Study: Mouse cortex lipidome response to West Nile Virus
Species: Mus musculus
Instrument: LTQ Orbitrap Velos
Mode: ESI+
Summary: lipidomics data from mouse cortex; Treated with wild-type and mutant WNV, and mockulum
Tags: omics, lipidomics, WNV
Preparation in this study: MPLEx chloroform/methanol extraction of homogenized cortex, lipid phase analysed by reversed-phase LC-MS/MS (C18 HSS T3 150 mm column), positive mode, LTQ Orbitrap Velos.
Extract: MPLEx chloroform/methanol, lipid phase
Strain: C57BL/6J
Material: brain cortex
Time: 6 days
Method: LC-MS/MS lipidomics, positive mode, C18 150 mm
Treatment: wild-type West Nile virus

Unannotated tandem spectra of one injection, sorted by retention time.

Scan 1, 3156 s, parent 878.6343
(184.0813, 1253)
(233.1458, 1317)
(271.3076, 3318)
(280.0347, 1360)
(342.1953, 2314)
(411.1768, 862)
(423.1197, 2070)
(494.3920, 2350)
(504.5778, 1016)
(582.5525, 2269)
(612.2996, 2137)
(621.4343, 3051)
(628.4792, 847)
(651.6346, 2523)
(695.6505, 2480)
(736.0045, 1437)
(780.6094, 6856)
(790.9052, 4513)
(806.3232, 4004)
(818.7933, 10000)
(820.8536, 963)
(823.0140, 3171)
(835.6754, 4152)
(849.5834, 2164)
(860.5917, 3729)
(861.6644, 2518)

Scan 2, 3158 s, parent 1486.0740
(663.4288, 514)
(692.7538, 688)
(693.7158, 1028)
(695.6228, 799)
(706.6010, 531)
(740.9127, 1467)
(741.7798, 511)
(742.9811, 1711)
(746.5363, 10000)
(747.1461, 1372)
(747.9813, 958)
(793.5730, 3110)
(807.7825, 652)
(817.2603, 806)
(834.4119, 581)
(835.5874, 1483)
(849.6663, 2642)
(859.6371, 466)
(860.5024, 658)
(976.7831, 908)
(990.8783, 1205)
(1377.0728, 481)
(1454.9362, 668)

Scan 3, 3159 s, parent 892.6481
(327.3847, 1377)
(489.1910, 892)
(507.3036, 1144)
(520.6404, 892)
(652.0531, 1909)
(709.6068, 10000)
(776.5551, 770)
(812.6262, 1538)
(833.3794, 8999)
(874.5453, 667)

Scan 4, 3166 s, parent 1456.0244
(313.2528, 878)
(436.2466, 760)
(575.5391, 6431)
(599.5570, 10000)
(715.4312, 2494)
(716.6009, 4883)
(740.5294, 6016)
(881.5592, 542)
(1099.9318, 432)
(1369.8478, 1172)
(1392.6893, 597)

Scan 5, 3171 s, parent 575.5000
(123.0911, 1072)
(129.0588, 380)
(133.0780, 331)
(147.0798, 583)
(149.0843, 202)
(150.8750, 542)
(163.1043, 271)
(171.1590, 613)
(175.1183, 276)
(177.1638, 164)
(215.1783, 266)
(239.2558, 2710)
(245.0242, 472)
(263.1602, 3035)
(301.1955, 207)
(305.1251, 678)
(313.3319, 327)
(319.2532, 3643)
(322.9938, 673)
(361.4235, 890)
(369.4080, 811)
(398.8141, 649)
(501.4781, 2056)
(557.5431, 625)
(559.9229, 403)
(575.5067, 10000)

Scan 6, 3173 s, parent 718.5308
(183.9964, 4294)
(575.5555, 1149)
(576.5008, 3682)
(577.4843, 10000)

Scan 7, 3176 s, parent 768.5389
(184.1030, 1928)
(370.3859, 3063)
(585.5352, 3286)
(599.5848, 3503)
(627.5435, 10000)
(709.6427, 3299)
(750.3397, 8397)

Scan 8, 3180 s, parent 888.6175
(93.0390, 562)
(93.0697, 706)
(146.9811, 3660)
(175.1108, 599)
(175.1204, 607)
(184.0745, 1304)
(233.0408, 729)
(262.0828, 1981)
(266.1660, 627)
(283.0183, 10000)
(284.0218, 1029)
(374.0698, 743)
(437.8340, 785)
(441.9052, 661)
(452.7482, 804)
(582.6598, 737)
(623.4962, 1523)
(743.7892, 844)

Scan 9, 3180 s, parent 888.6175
(185.0470, 1581)
(283.0155, 10000)
(284.0095, 2145)
(296.2021, 453)
(303.1232, 477)
(390.1135, 587)
(417.2173, 961)
(468.4023, 803)
(517.5308, 1044)
(527.3306, 454)
(542.5255, 423)
(546.8597, 569)
(605.6716, 1649)
(606.5609, 4470)
(624.3745, 1032)
(627.5846, 3167)
(628.5734, 6279)
(646.4539, 2544)
(692.4973, 2405)
(695.2937, 572)
(703.7789, 1670)
(705.7596, 1437)
(706.4969, 561)
(747.6953, 1809)
(764.2908, 1168)
(806.5131, 4434)
(829.4839, 1697)
(830.9047, 401)
(834.8749, 828)
(852.6501, 1172)
(870.6212, 2439)

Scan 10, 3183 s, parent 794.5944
(184.0155, 10000)
(184.9875, 2473)
(186.0361, 831)
(653.5500, 1327)
(735.5369, 1951)

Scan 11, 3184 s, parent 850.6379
(225.2314, 909)
(341.6885, 751)
(368.1728, 2278)
(385.3506, 998)
(471.1738, 2154)
(551.5240, 1228)
(563.8480, 1088)
(570.4437, 706)
(585.6317, 1470)
(586.4530, 1638)
(596.8467, 2007)
(612.4865, 752)
(625.4031, 1039)
(652.6237, 1069)
(661.8892, 1654)
(665.6368, 10000)
(706.6575, 851)
(750.6145, 2879)
(753.6892, 2871)
(763.5874, 3759)
(810.1790, 1378)
(831.9629, 567)

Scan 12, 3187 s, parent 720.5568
(184.0238, 10000)
(184.9877, 2925)
(186.1429, 899)
(285.2103, 1744)
(313.3445, 1208)
(523.5476, 2496)
(541.3804, 4072)
(577.5819, 443)
(579.5264, 5723)
(703.4617, 547)

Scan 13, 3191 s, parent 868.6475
(388.3411, 2931)
(478.2572, 1360)
(484.3852, 2176)
(502.3409, 805)
(623.4877, 1086)
(625.6409, 2626)
(682.6149, 1828)
(685.5552, 5426)
(713.7097, 1857)
(755.6962, 4025)
(769.7217, 1311)
(781.7693, 913)
(805.9830, 1729)
(809.6298, 10000)
(810.5380, 1852)
(815.8950, 2069)
(850.4684, 1493)
(851.9167, 2028)

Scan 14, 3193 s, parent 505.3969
(181.1137, 2344)
(193.1371, 4090)
(266.3275, 10000)
(267.3159, 1483)
(277.1257, 1629)
(309.2552, 9248)
(317.8032, 7850)
(341.3570, 9248)
(363.3587, 4241)
(403.7808, 4331)

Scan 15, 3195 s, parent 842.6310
(655.6215, 1209)
(656.7231, 1986)
(657.6263, 10000)
(701.6239, 654)
(784.6913, 435)

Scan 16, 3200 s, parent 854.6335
(184.1406, 2731)
(246.8296, 1298)
(387.1020, 1019)
(391.3786, 1634)
(512.7317, 1736)
(614.1212, 1210)
(756.6665, 7574)
(766.9502, 1966)
(795.5243, 10000)
(796.6172, 4057)
(798.3759, 1849)
(811.6216, 3583)
(836.7323, 3653)
(837.8304, 3374)

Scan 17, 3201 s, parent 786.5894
(184.0044, 10000)
(184.9862, 2856)
(186.0883, 648)
(603.8593, 662)

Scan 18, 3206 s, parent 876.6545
(593.1774, 4420)
(611.7638, 1886)
(615.9888, 8696)
(648.5447, 4996)
(691.7063, 10000)
(789.3602, 9582)
(821.4498, 2182)
(850.0947, 6748)
(859.8153, 6547)

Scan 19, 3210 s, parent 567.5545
(283.1563, 2101)
(379.3642, 1784)
(470.5552, 3947)
(511.2172, 2957)
(549.2981, 10000)
(550.4754, 1797)

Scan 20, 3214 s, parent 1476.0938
(734.5498, 10000)
(742.5645, 8794)
(748.6428, 1422)
(756.5837, 1317)
(917.7306, 1119)
(1417.0865, 822)

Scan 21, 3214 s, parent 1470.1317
(124.9997, 1144)
(184.0732, 10000)
(185.0768, 1223)

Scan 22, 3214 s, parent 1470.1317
(734.9301, 10000)
(735.6154, 7354)
(736.4581, 1832)
(748.6775, 1599)
(749.6173, 1074)
(917.6627, 605)
(918.6503, 471)

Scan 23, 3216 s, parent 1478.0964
(734.5627, 10000)
(735.5289, 8306)
(736.6861, 2480)
(742.6707, 1572)
(743.5819, 1862)
(744.6146, 8564)
(745.5797, 428)
(748.5199, 1582)
(749.6989, 438)
(757.5743, 1130)
(758.5872, 475)
(918.5964, 477)
(1112.5187, 581)
(1419.1287, 438)

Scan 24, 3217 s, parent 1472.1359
(124.9997, 435)
(184.0732, 10000)
(185.0768, 2146)
(186.0775, 1178)

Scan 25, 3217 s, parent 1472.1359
(498.2106, 443)
(734.7749, 1560)
(735.6738, 10000)
(736.5509, 9185)
(737.6461, 7222)
(738.6483, 4863)
(749.0026, 957)
(749.6917, 547)
(750.6791, 2435)
(751.7756, 1952)
(752.5366, 1218)
(919.7625, 498)
(920.7560, 483)
(1412.8175, 636)
(1421.9510, 3032)

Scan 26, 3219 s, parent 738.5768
(184.0730, 10000)
(185.0766, 4128)
(186.0773, 4241)
(187.0808, 989)

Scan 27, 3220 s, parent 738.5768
(184.0492, 10000)
(185.0392, 3984)
(185.9429, 4397)
(187.0445, 869)
(738.5869, 1124)

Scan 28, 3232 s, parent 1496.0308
(364.3332, 1576)
(385.2138, 1069)
(607.5867, 988)
(730.5954, 527)
(734.5693, 7778)
(735.5740, 8076)
(736.6580, 1088)
(748.5541, 10000)
(749.6320, 952)
(760.6404, 7134)
(761.6287, 7578)
(762.5961, 1926)
(774.6947, 792)
(775.6668, 1234)
(776.6351, 749)
(918.7626, 650)
(943.6854, 452)
(944.6558, 1028)
(970.8820, 1239)
(1436.2699, 721)

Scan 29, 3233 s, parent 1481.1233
(530.6568, 580)
(731.7224, 609)
(734.5958, 2386)
(735.7118, 3101)
(744.7020, 3689)
(745.7728, 2090)
(746.7949, 10000)
(747.6196, 778)
(750.0566, 2463)
(759.7364, 1040)
(761.5499, 558)
(838.8867, 985)
(917.6543, 695)
(918.8099, 971)
(1351.4313, 572)

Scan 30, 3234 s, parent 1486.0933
(386.1099, 405)
(571.7136, 819)
(694.6979, 926)
(697.5234, 1048)
(734.5828, 1373)
(735.6379, 6987)
(736.8451, 1681)
(737.5511, 2314)
(738.5721, 3840)
(753.7318, 10000)
(754.6993, 9248)
(755.6606, 713)
(756.7209, 1787)
(1119.4745, 1139)
(1466.1874, 878)
